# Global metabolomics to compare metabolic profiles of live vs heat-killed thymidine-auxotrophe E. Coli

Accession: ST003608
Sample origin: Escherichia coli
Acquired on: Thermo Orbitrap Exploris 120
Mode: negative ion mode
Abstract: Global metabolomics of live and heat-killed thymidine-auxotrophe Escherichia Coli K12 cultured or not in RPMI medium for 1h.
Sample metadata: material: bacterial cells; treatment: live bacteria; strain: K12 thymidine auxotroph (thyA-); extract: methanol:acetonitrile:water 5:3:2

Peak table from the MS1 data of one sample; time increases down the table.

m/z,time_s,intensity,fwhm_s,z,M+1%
314.078,131,4.3e5,1,-,-
315.076,131,3.2e5,1,-,-
461.349,131,3.2e5,8,-,-
821.546,131,2.9e5,11,-,-
447.172,131,1.6e5,9,-,-
459.255,131,1.5e5,5,-,-
401.273,131,1.1e5,1,-,-
645.532,131,4.3e5,1,-,-
579.412,131,3.6e5,2,-,-
297.047,131,2.7e5,3,-,-
413.175,131,1.5e5,6,-,-
267.197,131,1.3e5,3,-,-
521.397,131,4.6e5,11,-,-
511.258,131,1.7e5,4,-,-
423.145,132,3.4e5,9,-,-
598.371,132,2.4e5,3,-,-
689.577,132,2.3e5,2,-,-
125.900,132,2.1e5,2,-,-
418.344,132,4.2e5,13,-,-
307.205,132,3.6e5,2,-,-
390.295,132,1.8e5,5,-,-
720.568,132,1.7e5,2,-,-
277.185,132,1.5e5,3,-,-
339.236,132,4.5e5,9,-,-
605.446,132,1.8e5,2,-,-
655.357,132,1.7e5,6,-,-
947.777,132,1.6e5,2,-,-
509.261,132,7.1e5,6,-,-
464.279,132,6.1e5,1,-,-
343.267,132,5.7e5,6,-,-
703.597,132,5.7e5,3,-,-
580.360,132,4.5e5,5,-,-
121.029,132,2.9e5,4,-,-
421.157,132,2.0e5,1,-,-
479.323,132,1.9e5,2,-,-
427.190,132,1.9e5,9,-,-
237.098,132,1.7e5,2,-,-
383.157,132,1.4e5,2,-,-
222.125,132,1.0e5,4,-,-
331.284,133,5.6e5,6,-,-
363.185,133,4.0e5,8,-,-
281.249,133,3.0e5,8,-,-
593.390,133,2.5e5,6,-,-
375.273,133,2.2e5,3,-,-
93.001,133,2.2e5,3,-,-
727.632,133,1.6e5,2,-,-
569.282,133,1.3e5,4,-,-
597.368,133,4.5e5,10,-,-
345.283,133,3.6e5,8,-,-
522.391,133,2.5e5,2,-,-
348.266,133,2.4e5,4,-,-
565.246,133,2.4e5,2,-,-
421.299,133,2.3e5,3,-,-
299.045,133,2.1e5,9,-,-
703.599,133,6.5e5,3,-,-
404.292,133,5.4e5,10,-,-
779.590,133,5.4e5,9,-,-
780.592,133,4.5e5,4,-,-
551.363,133,2.8e5,10,-,-
125.900,133,2.2e5,10,-,-
412.237,133,1.3e5,3,-,-
115.040,133,1.3e5,2,-,-
562.442,133,1.2e5,2,-,-
481.302,134,5.0e5,7,-,-
375.279,134,4.4e5,9,-,-
413.231,134,3.2e5,3,-,-
595.370,134,2.5e5,6,-,-
91.305,134,1.5e5,4,-,-
114.934,134,5.7e5,2,-,-
412.173,134,4.8e5,4,-,-
677.449,134,4.2e5,11,-,-
614.358,134,3.6e5,5,-,-
405.286,134,3.6e5,10,-,-
516.284,134,2.3e5,4,-,-
525.311,134,2.3e5,8,-,-
80.002,134,2.2e5,6,-,-
147.019,134,1.8e5,2,-,-
611.384,134,6.4e5,13,1,39
469.293,134,5.7e5,15,-,-
547.422,134,5.2e5,14,-,-
527.254,134,5.2e5,13,-,-
595.450,134,3.5e5,8,-,-
439.255,134,2.9e5,9,-,-
642.575,134,2.8e5,3,-,-
673.562,134,2.0e5,2,-,-
97.579,134,1.9e5,16,-,-
519.258,134,1.8e5,4,-,-
564.250,134,1.8e5,2,-,-
363.274,134,1.8e5,10,-,-
503.163,134,1.8e5,5,-,-
76.300,134,1.3e5,4,-,-
408.269,134,6.5e5,14,1,27
381.195,134,5.8e5,9,-,-
395.239,134,5.5e5,3,-,-
447.243,134,3.9e5,2,-,-
387.294,134,3.7e5,12,-,-
365.204,134,2.9e5,4,-,-
561.438,134,2.3e5,8,-,-
510.263,134,1.8e5,10,-,-
112.015,134,1.3e5,2,-,-
536.406,135,5.0e5,7,-,-
539.326,135,3.7e5,7,-,-
545.264,135,2.8e5,7,-,-
419.168,135,2.2e5,5,-,-
110.811,135,1.3e5,3,-,-
241.073,135,5.2e5,6,-,-
522.222,135,5.1e5,19,-,-
197.155,135,5.0e5,2,-,-
481.115,135,4.1e5,9,-,-
678.451,135,2.6e5,11,-,-
480.119,135,2.5e5,9,-,-
612.331,135,1.9e5,6,-,-
257.212,135,1.7e5,2,-,-
470.287,135,3.6e5,3,-,-
392.292,135,3.2e5,12,-,-
527.450,135,2.9e5,2,-,-
369.266,135,2.6e5,4,-,-
427.182,135,6.8e5,11,-,-
641.572,135,5.3e5,7,-,-
429.244,135,2.9e5,8,-,-
569.368,135,2.5e5,4,-,-
118.933,135,2.3e5,14,-,-
165.019,135,2.1e5,3,-,-
77.955,135,2.0e5,13,-,-
344.170,136,5.6e5,2,-,-
369.268,136,4.8e5,3,-,-
65.014,136,3.7e5,1,-,-
389.335,136,3.7e5,16,-,-
160.038,136,3.7e5,3,-,-
722.575,136,2.4e5,18,-,-
513.238,136,2.0e5,8,-,-
221.155,136,1.8e5,2,-,-
822.548,136,1.8e5,4,-,-
785.670,136,1.7e5,3,-,-
604.462,136,5.8e5,2,1,39
714.508,136,4.2e5,8,-,-
585.528,136,3.8e5,12,-,-
623.215,136,3.6e5,3,-,-
779.517,136,3.3e5,9,-,-
341.270,136,3.3e5,2,-,-
87.009,136,2.7e5,11,-,-
372.294,136,2.2e5,6,-,-
516.391,136,1.8e5,6,-,-
155.002,136,6.1e5,12,-,-
389.287,136,4.7e5,1,-,-
554.348,136,3.7e5,8,-,-
751.641,136,3.4e5,6,1,51
66.010,136,2.8e5,11,-,-
402.141,136,2.6e5,2,-,-
704.594,136,2.5e5,7,-,-
421.156,136,2.0e5,4,-,-
548.425,136,1.9e5,11,-,-
666.319,136,1.6e5,4,-,-
377.086,136,1.6e5,2,-,-
101.024,136,1.5e5,4,-,-
729.599,137,5.0e5,18,-,-
365.246,137,4.0e5,4,-,-
491.360,137,2.9e5,6,-,-
663.424,137,2.8e5,2,-,-
125.900,137,2.5e5,6,-,-
545.209,137,2.2e5,4,-,-
91.317,137,1.9e5,3,-,-
613.032,137,1.8e5,2,-,-
237.099,137,1.5e5,2,-,-
393.312,137,2.6e5,7,-,-
522.391,137,1.3e5,2,-,-
581.874,137,2.0e5,2,-,-
393.224,137,1.8e5,4,-,-
749.634,137,1.6e5,3,-,-
429.214,137,6.3e5,5,-,-
417.172,137,6.2e5,13,-,-
415.211,137,5.7e5,16,-,-
725.625,137,5.6e5,3,-,-
389.287,137,5.5e5,3,-,-
166.994,137,4.6e5,8,-,-
555.356,137,4.2e5,3,-,-
277.184,137,4.2e5,2,-,-
611.329,137,4.1e5,5,-,-
233.155,137,3.9e5,1,-,-
723.619,137,3.5e5,6,-,-
291.200,137,3.3e5,20,-,-
423.112,137,2.9e5,2,-,-
409.262,137,2.9e5,9,-,-
443.222,137,2.8e5,2,-,-
480.119,137,2.5e5,1,-,-
82.070,137,2.5e5,7,-,-
293.180,137,2.2e5,9,-,-
91.317,137,2.2e5,2,-,-
515.235,137,2.1e5,3,-,-
669.298,137,1.9e5,2,-,-
375.257,137,1.7e5,1,-,-
569.168,137,1.6e5,4,-,-
82.293,137,1.2e5,6,-,-
452.279,138,5.7e5,3,-,-
478.294,138,4.7e5,1,-,-
447.245,138,4.6e5,20,-,-
554.850,138,3.0e5,5,-,-
838.554,138,2.9e5,3,-,-
528.255,138,2.4e5,5,-,-
285.244,138,2.3e5,4,-,-
